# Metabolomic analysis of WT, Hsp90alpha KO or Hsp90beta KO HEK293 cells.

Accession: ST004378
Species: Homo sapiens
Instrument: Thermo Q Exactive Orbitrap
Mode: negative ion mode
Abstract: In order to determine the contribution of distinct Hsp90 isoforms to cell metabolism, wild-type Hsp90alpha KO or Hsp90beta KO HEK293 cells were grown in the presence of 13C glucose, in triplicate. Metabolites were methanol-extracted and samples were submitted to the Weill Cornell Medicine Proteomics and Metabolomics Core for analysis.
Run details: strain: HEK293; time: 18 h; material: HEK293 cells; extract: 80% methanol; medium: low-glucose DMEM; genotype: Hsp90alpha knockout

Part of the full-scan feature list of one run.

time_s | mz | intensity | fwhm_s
586 | 642.334 | 1.6e5 | 7
586 | 88.037 | 1.3e5 | 7
586 | 690.326 | 1.3e5 | 14
586 | 773.410 | 1.2e5 | 8
586 | 128.055 | 9.2e4 | 11
586 | 300.130 | 8.7e4 | 13
586 | 559.249 | 7.5e4 | 24
586 | 664.316 | 7.5e4 | 8
586 | 171.041 | 4.6e4 | 14
587 | 118.059 | 1.7e5 | 12
587 | 348.140 | 1.4e5 | 13
587 | 136.052 | 1.4e5 | 25
587 | 122.033 | 7.9e4 | 37
587 | 259.104 | 6.1e4 | 11
587 | 188.068 | 5.9e4 | 11
587 | 342.119 | 5.8e4 | 17
587 | 163.015 | 5.4e4 | 62
587 | 154.113 | 5.1e4 | 9
588 | 155.059 | 3.7e5 | 15
588 | 237.109 | 3.7e5 | 9
588 | 162.041 | 1.6e5 | 13
588 | 285.131 | 1.4e5 | 12
588 | 110.036 | 1.3e5 | 27
588 | 132.030 | 1.2e5 | 18
588 | 140.035 | 1.2e5 | 6
588 | 424.154 | 1.0e5 | 12
588 | 228.039 | 9.2e4 | 30
588 | 339.142 | 8.2e4 | 14
588 | 261.067 | 6.7e4 | 6
588 | 180.060 | 6.4e4 | 40
588 | 229.080 | 6.2e4 | 9
588 | 162.056 | 5.5e4 | 87
588 | 165.067 | 5.1e4 | 79
588 | 341.072 | 5.1e4 | 12
588 | 809.421 | 5.0e4 | 7
589 | 202.083 | 2.7e5 | 11
589 | 165.051 | 1.2e5 | 9
589 | 237.124 | 1.1e5 | 20
589 | 406.125 | 1.0e5 | 12
589 | 86.025 | 9.0e4 | 24
589 | 89.037 | 8.3e4 | 13
589 | 110.072 | 7.2e4 | 12
589 | 335.129 | 7.0e4 | 9
589 | 144.111 | 6.4e4 | 13
589 | 411.164 | 5.6e4 | 12
589 | 153.019 | 5.4e4 | 88
590 | 273.120 | 2.0e5 | 11
590 | 416.201 | 1.2e5 | 13
590 | 93.335 | 1.2e5 | 9
590 | 394.114 | 9.9e4 | 9
590 | 287.076 | 9.2e4 | 8
590 | 201.057 | 7.5e4 | 7
590 | 162.077 | 7.4e4 | 14
590 | 166.497 | 6.3e4 | 15
590 | 275.065 | 6.1e4 | 8
592 | 123.048 | 3.2e5 | 39
592 | 331.113 | 3.2e5 | 12
592 | 154.056 | 2.9e5 | 15
592 | 149.055 | 2.3e5 | 39
592 | 274.124 | 1.5e5 | 12
592 | 335.077 | 1.2e5 | 12
592 | 216.028 | 1.0e5 | 12
592 | 178.006 | 8.5e4 | 12
592 | 300.119 | 7.5e4 | 11
592 | 460.165 | 7.3e4 | 9
592 | 290.062 | 6.2e4 | 14
592 | 329.040 | 6.0e4 | 7
592 | 182.021 | 4.8e4 | 92
593 | 334.126 | 4.3e5 | 13
593 | 167.066 | 3.2e5 | 39
593 | 118.043 | 2.9e5 | 9
593 | 212.021 | 2.3e5 | 11
593 | 105.038 | 1.8e5 | 41
593 | 412.142 | 1.4e5 | 11
593 | 236.065 | 9.5e4 | 12
593 | 400.131 | 8.0e4 | 8
593 | 283.053 | 7.7e4 | 4
593 | 448.153 | 5.8e4 | 7
593 | 214.018 | 5.7e4 | 10
593 | 150.020 | 5.6e4 | 57
593 | 222.046 | 4.6e4 | 9
593 | 329.139 | 4.5e4 | 8
593 | 341.094 | 4.5e4 | 5
594 | 176.009 | 2.6e5 | 13
594 | 217.030 | 2.4e5 | 14
594 | 232.065 | 1.5e5 | 19
594 | 170.043 | 1.0e5 | 15
594 | 154.052 | 9.1e4 | 19
594 | 168.030 | 7.5e4 | 74
594 | 239.040 | 7.3e4 | 8
594 | 319.100 | 7.2e4 | 10
594 | 178.062 | 7.0e4 | 23
594 | 270.003 | 4.7e4 | 21
594 | 239.067 | 4.4e4 | 19
595 | 292.069 | 2.4e5 | 13
595 | 191.067 | 1.9e5 | 12
595 | 220.049 | 1.8e5 | 10
595 | 184.073 | 1.4e5 | 40
595 | 90.047 | 1.2e5 | 12
595 | 321.113 | 1.0e5 | 15
595 | 276.040 | 1.0e5 | 19
595 | 386.083 | 9.8e4 | 6
595 | 156.912 | 9.8e4 | 7
595 | 127.004 | 8.8e4 | 13
595 | 325.127 | 8.2e4 | 8
595 | 155.071 | 7.9e4 | 19
595 | 141.047 | 6.8e4 | 6
595 | 135.026 | 6.8e4 | 7
595 | 398.094 | 6.2e4 | 8
595 | 238.010 | 6.0e4 | 6
595 | 203.029 | 5.8e4 | 17
595 | 94.030 | 5.8e4 | 21
595 | 365.051 | 5.7e4 | 14
595 | 113.061 | 4.2e4 | 16
595 | 182.046 | 4.2e4 | 30
595 | 101.036 | 3.7e4 | 5
595 | 229.378 | 3.5e4 | 5
596 | 123.056 | 7.6e4 | 145
596 | 332.111 | 7.4e4 | 10
596 | 303.002 | 6.8e4 | 7
596 | 149.024 | 6.8e4 | 10
596 | 134.025 | 5.1e4 | 135
596 | 140.047 | 4.9e4 | 17
596 | 438.128 | 4.9e4 | 10
596 | 119.039 | 3.8e4 | 7
597 | 261.063 | 3.6e5 | 8
597 | 285.064 | 3.5e5 | 8
597 | 288.076 | 2.8e5 | 8
597 | 165.971 | 2.0e5 | 10
597 | 194.049 | 1.9e5 | 11
597 | 239.082 | 8.7e4 | 11
597 | 144.078 | 8.5e4 | 10
597 | 167.968 | 6.9e4 | 8
597 | 152.047 | 5.2e4 | 30
597 | 277.086 | 5.2e4 | 8
597 | 252.039 | 5.2e4 | 8
597 | 150.056 | 4.9e4 | 111
597 | 402.104 | 4.9e4 | 5
597 | 100.040 | 4.9e4 | 17
597 | 119.025 | 4.4e4 | 11
597 | 102.028 | 4.1e4 | 21
597 | 327.046 | 3.7e4 | 6
599 | 248.053 | 3.3e5 | 11
599 | 251.063 | 3.2e5 | 10
599 | 342.074 | 2.7e5 | 8
599 | 376.045 | 1.8e5 | 7
599 | 265.047 | 1.4e5 | 10
599 | 370.151 | 6.7e4 | 8
599 | 386.146 | 5.8e4 | 5
599 | 133.014 | 5.7e4 | 18
599 | 213.026 | 5.3e4 | 78
599 | 293.093 | 4.9e4 | 7
599 | 192.079 | 4.9e4 | 33
599 | 347.089 | 4.6e4 | 18
599 | 156.001 | 3.4e4 | 11
600 | 190.015 | 2.6e5 | 12
600 | 149.045 | 2.4e5 | 18
600 | 392.040 | 2.3e5 | 6
600 | 301.059 | 1.9e5 | 8
600 | 277.059 | 1.5e5 | 8
600 | 194.059 | 1.3e5 | 12
600 | 566.145 | 9.0e4 | 7
600 | 217.058 | 7.3e4 | 17
600 | 239.129 | 6.9e4 | 11
600 | 167.035 | 3.7e4 | 101
600 | 97.029 | 3.5e4 | 8
600 | 215.092 | 3.4e4 | 53
601 | 211.001 | 3.2e5 | 16
601 | 467.089 | 1.7e5 | 7
601 | 450.128 | 1.5e5 | 8
601 | 208.985 | 8.4e4 | 7
601 | 218.078 | 7.4e4 | 16
601 | 402.006 | 6.9e4 | 5
601 | 156.991 | 6.8e4 | 12
601 | 243.966 | 6.4e4 | 7
601 | 138.031 | 6.0e4 | 30
601 | 257.005 | 5.6e4 | 5
601 | 231.006 | 4.2e4 | 10
601 | 220.887 | 4.2e4 | 14
601 | 227.087 | 3.7e4 | 17
602 | 310.091 | 3.0e5 | 11
602 | 370.058 | 2.6e5 | 8
602 | 206.010 | 1.4e5 | 10
602 | 592.106 | 8.9e4 | 5
602 | 304.071 | 8.4e4 | 11
602 | 587.162 | 8.2e4 | 8
602 | 221.984 | 6.8e4 | 8
602 | 213.008 | 6.0e4 | 12
602 | 109.012 | 5.0e4 | 7
602 | 335.095 | 4.9e4 | 7
602 | 112.513 | 4.0e4 | 5
602 | 163.040 | 3.8e4 | 17
603 | 273.000 | 1.9e5 | 10
603 | 99.009 | 1.8e5 | 18
603 | 418.000 | 1.5e5 | 6
603 | 527.088 | 9.8e4 | 7
603 | 216.018 | 9.3e4 | 14
603 | 404.104 | 9.1e4 | 8
603 | 155.071 | 8.7e4 | 14
603 | 286.978 | 8.3e4 | 8
603 | 543.016 | 7.7e4 | 5
603 | 292.059 | 6.8e4 | 6
603 | 570.124 | 6.2e4 | 6
603 | 207.938 | 5.5e4 | 7
603 | 431.091 | 3.9e4 | 6
605 | 505.106 | 1.9e5 | 8
605 | 396.018 | 1.4e5 | 10
605 | 292.036 | 9.2e4 | 7
605 | 191.020 | 8.9e4 | 11
605 | 130.426 | 5.6e4 | 6
605 | 652.108 | 5.3e4 | 5
605 | 173.118 | 4.3e4 | 13
606 | 521.033 | 3.5e5 | 11
606 | 630.126 | 1.6e5 | 7
606 | 646.054 | 1.4e5 | 14
606 | 771.075 | 1.2e5 | 11
606 | 221.025 | 1.1e5 | 66
606 | 755.148 | 9.2e4 | 6
606 | 179.046 | 7.1e4 | 23
606 | 87.045 | 5.4e4 | 12
606 | 880.167 | 4.8e4 | 6
606 | 142.014 | 4.4e4 | 10
606 | 336.016 | 3.7e4 | 7
606 | 148.040 | 3.5e4 | 8
606 | 182.021 | 3.5e4 | 10
607 | 405.118 | 1.6e5 | 13
607 | 136.892 | 1.5e5 | 13
607 | 591.141 | 1.0e5 | 6
607 | 896.095 | 8.7e4 | 13
607 | 184.061 | 8.0e4 | 18
607 | 173.101 | 6.7e4 | 16
607 | 170.046 | 5.8e4 | 14
607 | 220.083 | 4.5e4 | 13
607 | 243.098 | 4.4e4 | 12
607 | 192.051 | 4.2e4 | 6
608 | 107.225 | 1.2e5 | 12
608 | 249.011 | 9.0e4 | 7
609 | 124.001 | 3.2e5 | 13
609 | 202.072 | 2.1e5 | 13
609 | 381.127 | 1.1e5 | 6
609 | 89.026 | 7.4e4 | 24
609 | 135.895 | 6.7e4 | 7
611 | 374.037 | 3.0e5 | 8
611 | 190.072 | 3.0e5 | 38
611 | 205.082 | 2.2e5 | 17
611 | 999.135 | 2.2e5 | 9
611 | 167.021 | 1.9e5 | 14
611 | 230.103 | 1.9e5 | 6
611 | 305.064 | 1.6e5 | 7
611 | 124.045 | 1.3e5 | 19
611 | 220.093 | 1.3e5 | 5
611 | 115.051 | 1.1e5 | 56
611 | 363.097 | 1.1e5 | 13
611 | 811.601 | 1.1e5 | 6
611 | 399.074 | 1.0e5 | 25
611 | 936.621 | 1.0e5 | 5
611 | 874.614 | 8.7e4 | 7
611 | 307.061 | 8.3e4 | 6
611 | 305.045 | 7.5e4 | 5
612 | 326.065 | 3.9e5 | 27
612 | 168.036 | 3.9e5 | 7
612 | 245.114 | 3.5e5 | 12
612 | 347.103 | 3.4e5 | 9
612 | 277.051 | 3.1e5 | 14
612 | 290.088 | 2.7e5 | 15
612 | 220.050 | 2.7e5 | 8
612 | 294.087 | 2.3e5 | 7
612 | 324.097 | 1.8e5 | 6
612 | 250.020 | 1.8e5 | 14
612 | 316.080 | 1.7e5 | 7
612 | 198.017 | 1.5e5 | 8
612 | 242.098 | 1.2e5 | 8
612 | 165.019 | 1.1e5 | 11
612 | 255.110 | 1.0e5 | 9
612 | 125.998 | 9.1e4 | 6
612 | 83.765 | 5.6e4 | 6
613 | 109.041 | 4.2e5 | 15
613 | 154.028 | 3.9e5 | 13
613 | 250.093 | 3.7e5 | 13
613 | 249.109 | 3.1e5 | 6
613 | 160.061 | 3.1e5 | 13
613 | 395.145 | 2.6e5 | 6
613 | 132.058 | 2.1e5 | 9
613 | 254.279 | 2.0e5 | 5
613 | 506.122 | 1.5e5 | 11
613 | 359.168 | 1.5e5 | 8
613 | 259.123 | 1.2e5 | 6
613 | 265.991 | 1.2e5 | 6
613 | 399.658 | 9.4e4 | 7
613 | 143.989 | 5.7e4 | 12
613 | 128.048 | 4.6e4 | 12
614 | 171.972 | 2.8e5 | 8
614 | 291.131 | 1.6e5 | 6
614 | 74.273 | 1.2e5 | 6
614 | 93.632 | 1.0e5 | 6
614 | 183.045 | 7.1e4 | 15
614 | 364.118 | 6.2e4 | 11
615 | 161.981 | 2.4e5 | 11
615 | 248.979 | 2.3e5 | 17
615 | 188.068 | 2.0e5 | 12
615 | 149.075 | 1.5e5 | 6
615 | 156.025 | 1.5e5 | 11
615 | 380.104 | 1.4e5 | 13
615 | 286.132 | 6.2e4 | 15
615 | 267.987 | 4.4e4 | 9
616 | 125.946 | 3.0e5 | 17
616 | 207.127 | 2.3e5 | 8
616 | 123.972 | 1.6e5 | 11
616 | 182.035 | 1.2e5 | 13
616 | 148.069 | 1.2e5 | 13
618 | 144.970 | 3.4e5 | 18
618 | 145.109 | 3.2e5 | 12
618 | 242.134 | 9.3e4 | 11
618 | 751.588 | 8.9e4 | 9
618 | 101.646 | 8.9e4 | 6
618 | 351.679 | 8.8e4 | 6
618 | 351.688 | 7.9e4 | 9
618 | 70.023 | 7.8e4 | 12
618 | 89.067 | 4.4e4 | 9
619 | 74.940 | 2.6e5 | 18
619 | 108.920 | 2.2e5 | 14
619 | 329.483 | 1.9e5 | 18
619 | 356.983 | 1.9e5 | 15
619 | 106.923 | 1.9e5 | 15
619 | 303.979 | 1.6e5 | 17
619 | 354.986 | 1.4e5 | 13
619 | 250.976 | 1.3e5 | 13
619 | 331.479 | 1.3e5 | 9
619 | 328.062 | 1.1e5 | 13
619 | 299.985 | 1.1e5 | 14
619 | 70.023 | 9.2e4 | 14
619 | 407.989 | 9.2e4 | 5
619 | 276.057 | 9.0e4 | 7
619 | 305.977 | 8.9e4 | 13
619 | 358.980 | 6.5e4 | 11
620 | 301.982 | 2.7e5 | 12
620 | 319.107 | 2.6e5 | 12
620 | 328.484 | 2.2e5 | 9
620 | 288.778 | 1.7e5 | 24
620 | 246.982 | 1.4e5 | 15
620 | 411.983 | 1.4e5 | 14
620 | 91.967 | 8.8e4 | 12
620 | 464.986 | 8.4e4 | 8
620 | 462.990 | 8.2e4 | 12
620 | 166.009 | 6.7e4 | 15
620 | 154.059 | 5.9e4 | 6
620 | 151.061 | 4.5e4 | 6
621 | 128.892 | 3.3e5 | 15
621 | 123.949 | 2.2e5 | 17
621 | 199.970 | 1.2e5 | 14
621 | 173.996 | 1.1e5 | 23
621 | 463.988 | 9.9e4 | 9
621 | 382.485 | 8.2e4 | 8
621 | 110.917 | 6.6e4 | 12
621 | 332.478 | 6.3e4 | 7
622 | 130.889 | 3.0e5 | 18
622 | 82.972 | 2.1e5 | 26
622 | 154.993 | 1.7e5 | 22
622 | 164.012 | 1.7e5 | 21
622 | 409.986 | 9.5e4 | 13
622 | 327.485 | 8.6e4 | 13
622 | 357.981 | 8.2e4 | 6
622 | 694.675 | 7.4e4 | 8
622 | 316.097 | 7.0e4 | 19
622 | 460.992 | 5.6e4 | 7
622 | 185.003 | 5.1e4 | 7
622 | 256.236 | 5.1e4 | 11
622 | 252.973 | 4.5e4 | 12
624 | 125.001 | 2.2e5 | 21
624 | 355.984 | 1.3e5 | 14
624 | 170.911 | 5.9e4 | 19
624 | 317.129 | 5.9e4 | 13
624 | 128.040 | 5.6e4 | 14
624 | 134.865 | 5.6e4 | 7
624 | 158.910 | 5.2e4 | 7
624 | 179.035 | 5.1e4 | 6
625 | 78.959 | 1.7e5 | 6
625 | 309.102 | 1.4e5 | 18
625 | 132.886 | 1.3e5 | 14
625 | 183.007 | 1.3e5 | 30
625 | 84.991 | 8.9e4 | 45
625 | 366.976 | 7.9e4 | 17
625 | 286.880 | 5.2e4 | 7
625 | 286.978 | 5.1e4 | 17
625 | 179.046 | 4.4e4 | 6
625 | 169.050 | 3.8e4 | 8
626 | 146.867 | 3.3e5 | 19
626 | 133.052 | 1.7e5 | 13
626 | 162.982 | 6.1e4 | 36
626 | 95.994 | 5.7e4 | 6
626 | 288.109 | 4.5e4 | 8
627 | 144.870 | 3.2e5 | 20
627 | 96.922 | 1.5e5 | 12
627 | 148.863 | 1.0e5 | 15
627 | 166.029 | 9.9e4 | 9
628 | 311.109 | 2.8e5 | 18
628 | 164.839 | 1.8e5 | 17
628 | 344.075 | 1.2e5 | 12
628 | 190.039 | 1.2e5 | 27
628 | 217.091 | 1.0e5 | 24
